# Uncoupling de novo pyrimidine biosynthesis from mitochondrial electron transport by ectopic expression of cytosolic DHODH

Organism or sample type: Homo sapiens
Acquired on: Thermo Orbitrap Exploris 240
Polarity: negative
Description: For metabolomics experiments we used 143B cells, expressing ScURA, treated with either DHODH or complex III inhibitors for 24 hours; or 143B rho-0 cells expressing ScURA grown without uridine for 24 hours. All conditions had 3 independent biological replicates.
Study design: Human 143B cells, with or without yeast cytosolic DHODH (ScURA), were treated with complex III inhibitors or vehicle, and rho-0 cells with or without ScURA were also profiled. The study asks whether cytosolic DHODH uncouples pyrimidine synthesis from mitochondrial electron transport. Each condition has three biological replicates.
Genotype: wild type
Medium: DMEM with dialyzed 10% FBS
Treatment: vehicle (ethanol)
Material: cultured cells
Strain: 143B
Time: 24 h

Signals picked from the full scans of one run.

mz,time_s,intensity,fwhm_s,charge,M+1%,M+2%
228.932,23,4.8e5,9,-,-,-
102.064,27,1.8e5,12,-,-,-
168.050,29,1.3e5,17,-,-,-
99.009,30,1.4e5,8,-,-,-
80.012,31,1.9e5,6,-,-,-
61.000,32,7.0e5,9,-,-,-
102.056,32,1.4e5,5,-,-,-
206.950,32,1.1e5,6,-,-,-
331.000,32,2.0e5,6,-,-,-
116.929,33,1.5e5,13,-,-,-
60.009,34,2.4e5,8,-,-,-
60.986,35,5.8e5,11,-,-,-
312.011,36,3.0e5,20,-,-,-
235.121,38,2.6e5,41,-,-,-
205.160,39,2.4e5,21,-,-,-
185.155,42,1.7e5,5,-,-,-
60.986,43,7.1e5,4,-,-,-
60.981,43,2.7e5,23,-,-,-
269.249,44,2.7e5,21,-,-,-
271.228,44,2.0e5,8,-,-,-
226.865,45,4.1e5,6,-,-,-
166.054,46,2.1e6,18,-,-,-
71.014,46,2.4e5,15,-,-,-
226.862,48,5.5e5,45,-,-,-
199.134,48,2.0e5,36,-,-,-
167.058,48,1.4e5,8,-,-,-
61.000,49,5.5e5,7,-,-,-
60.981,50,2.0e5,14,-,-,-
61.006,50,1.9e5,21,-,-,-
131.071,51,1.9e5,7,-,-,-
377.982,52,1.9e5,14,-,-,-
102.064,53,1.8e5,12,-,-,-
331.000,56,1.6e5,23,-,-,-
185.155,59,1.9e5,12,-,-,-
74.025,59,1.8e5,24,-,-,-
60.987,60,5.3e5,8,-,-,-
98.967,60,1.3e5,16,-,-,-
154.087,60,1.1e5,5,-,-,-
162.960,61,3.0e5,14,-,-,-
60.009,61,3.0e5,27,-,-,-
60.981,61,2.1e5,17,-,-,-
226.864,62,4.5e5,18,-,-,-
60.991,63,1.1e6,6,-,-,-
60.986,63,6.6e5,6,-,-,-
60.998,63,3.8e5,22,-,-,-
101.024,64,3.3e5,32,-,-,-
146.025,64,1.6e5,8,-,-,-
185.082,64,1.5e5,10,-,-,-
131.071,64,1.6e5,8,-,-,-
885.550,65,7.4e5,8,1,57,-
707.523,65,2.9e5,9,-,-,-
774.544,65,2.8e5,11,-,-,-
834.529,65,2.4e5,11,-,-,-
836.543,65,2.0e5,7,-,-,-
760.514,65,1.5e5,6,-,-,-
788.545,66,8.9e5,6,1,40,-
792.539,66,4.9e5,8,1,54,-
764.524,66,4.6e5,9,-,-,-
767.543,66,3.5e5,18,-,-,-
485.282,66,3.2e5,10,-,-,-
723.516,66,3.0e5,8,-,-,-
746.513,66,2.7e5,5,-,-,-
820.571,67,2.0e6,12,1,43,18
273.127,67,5.0e5,13,-,-,-
473.282,67,4.1e5,8,-,-,-
847.590,67,4.0e5,14,-,-,-
742.539,67,3.8e5,18,1,54,-
555.273,67,2.6e5,15,-,-,-
786.529,67,2.2e5,9,-,-,-
387.156,68,4.6e5,9,-,-,-
763.560,68,3.6e5,13,-,-,-
818.555,68,3.5e5,10,-,-,-
722.513,69,6.5e5,11,-,-,-
388.252,69,2.2e5,7,-,-,-
870.586,69,2.0e5,11,-,-,-
700.529,69,1.6e5,7,-,-,-
775.548,69,1.5e5,9,-,-,-
750.544,70,6.8e5,11,1,59,-
748.528,70,6.1e5,8,-,-,-
339.199,70,4.7e5,14,-,-,-
744.555,70,3.4e5,17,-,-,-
765.528,70,1.8e5,7,-,-,-
121.030,70,1.5e5,12,-,-,-
270.215,70,1.2e5,10,-,-,-
846.587,71,9.5e5,13,-,-,-
848.601,71,4.6e5,15,1,45,-
60.982,71,2.9e5,9,-,-,-
776.559,71,2.2e5,15,-,-,-
766.540,72,7.6e5,13,-,-,-
806.591,72,2.6e5,13,-,-,-
317.139,72,2.2e5,7,-,-,-
281.249,73,1.8e6,17,-,-,-
61.000,73,4.7e5,6,-,-,-
311.169,74,1.9e6,16,1,19,-
265.148,74,1.2e6,11,1,17,-
297.153,74,1.1e6,14,1,24,-
325.184,74,1.1e6,16,1,32,-
218.986,74,8.5e5,8,-,-,-
294.982,74,7.4e5,8,-,-,-
251.096,74,7.1e5,10,-,-,-
297.244,74,6.3e5,15,-,-,-
230.986,74,3.2e5,11,-,-,-
291.160,74,3.1e5,15,-,-,-
353.200,74,2.8e5,13,-,-,-
342.228,74,2.3e5,15,-,-,-
250.145,75,1.1e6,11,1,18,-
209.155,75,5.1e5,14,-,-,-
262.976,75,4.9e5,8,-,-,-
213.186,75,3.7e5,21,-,-,-
509.288,75,2.6e5,22,-,-,-
226.864,76,5.0e5,6,-,-,-
221.155,76,3.9e5,10,-,-,-
269.249,76,3.2e5,25,-,-,-
255.224,76,2.3e5,8,-,-,-
115.004,76,2.1e5,31,-,-,-
100.986,76,1.9e5,11,-,-,-
267.233,76,1.5e5,5,-,-,-
253.217,77,8.8e5,13,-,-,-
393.228,77,5.0e5,22,1,28,-
209.085,77,4.7e5,7,-,-,-
279.160,77,4.6e5,7,-,-,-
271.228,77,4.1e5,10,-,-,-
269.139,77,3.5e5,12,-,-,-
299.259,77,2.2e5,12,-,-,-
313.079,77,1.8e5,13,-,-,-
197.155,77,1.7e5,10,-,-,-
199.170,78,1.2e6,14,-,-,-
168.989,78,8.0e5,7,-,-,-
192.048,78,4.7e5,3,-,-,-
195.139,78,3.3e5,9,-,-,-
185.155,78,3.2e5,12,-,-,-
396.247,78,2.8e5,20,-,-,-
356.171,78,2.2e5,11,-,-,-
398.266,78,2.1e5,11,-,-,-
309.171,78,1.1e6,11,1,22,-
239.129,78,8.1e5,10,-,-,-
248.080,78,7.3e5,11,-,-,-
528.273,78,6.9e5,21,-,-,-
212.979,78,5.9e5,7,-,-,-
61.000,78,5.7e5,5,-,-,-
241.217,78,5.5e5,19,-,-,-
241.072,78,4.1e5,9,-,-,-
582.341,78,2.8e5,19,-,-,-
385.165,78,2.6e5,15,-,-,-
522.284,78,2.6e5,15,-,-,-
244.138,78,2.5e5,9,-,-,-
279.233,78,2.0e5,14,-,-,-
236.105,79,4.8e5,9,-,-,-
223.028,79,3.4e5,13,-,-,-
249.150,79,2.4e5,12,-,-,-
247.170,79,2.3e5,9,-,-,-
254.221,79,2.1e5,17,-,-,-
61.005,79,2.0e5,33,-,-,-
183.139,79,1.7e5,7,-,-,-
395.243,80,1.1e6,17,-,-,-
171.139,80,1.0e6,14,-,-,-
60.999,80,6.6e5,7,-,-,-
265.108,80,3.8e5,11,-,-,-
552.273,80,2.1e5,16,-,-,-
299.027,80,2.0e5,13,-,-,-
200.174,80,2.0e5,5,-,-,-
554.289,80,1.6e5,10,-,-,-
205.160,81,6.0e5,17,-,-,-
311.187,81,4.9e5,8,-,-,-
253.145,81,4.9e5,14,-,-,-
165.041,81,4.4e5,9,-,-,-
265.181,81,4.0e5,10,-,-,-
310.239,81,3.2e5,15,-,-,-
529.276,81,2.4e5,14,-,-,-
294.244,81,2.4e5,11,-,-,-
327.181,81,2.2e5,15,-,-,-
597.305,81,2.1e5,7,-,-,-
257.139,81,2.1e5,8,-,-,-
417.073,82,4.9e5,11,-,-,-
74.007,82,4.2e5,7,-,-,-
282.252,82,4.0e5,21,-,-,-
296.260,82,2.8e5,13,-,-,-
233.155,83,9.7e5,16,1,18,-
163.062,83,6.3e5,16,-,-,-
213.150,83,3.0e5,6,-,-,-
498.289,83,2.2e5,7,-,-,-
362.171,83,2.1e5,8,-,-,-
220.147,83,1.7e5,13,-,-,-
172.142,83,1.0e5,6,-,-,-
667.190,84,1.5e6,4,1,21,-
162.982,84,7.7e5,8,-,-,-
239.060,84,6.0e5,15,-,-,-
211.134,84,4.4e5,12,-,-,-
544.179,84,3.2e5,6,-,-,-
199.134,84,2.9e5,12,-,-,-
500.278,84,2.9e5,13,-,-,-
212.075,84,2.9e5,11,-,-,-
334.089,84,2.7e5,10,-,-,-
219.103,84,2.0e5,10,-,-,-
458.239,84,1.9e5,13,-,-,-
282.098,85,1.3e6,9,-,-,-
339.181,85,1.1e6,10,-,-,-
143.108,85,5.8e5,11,-,-,-
223.134,85,2.9e5,13,-,-,-
118.993,85,2.6e5,7,-,-,-
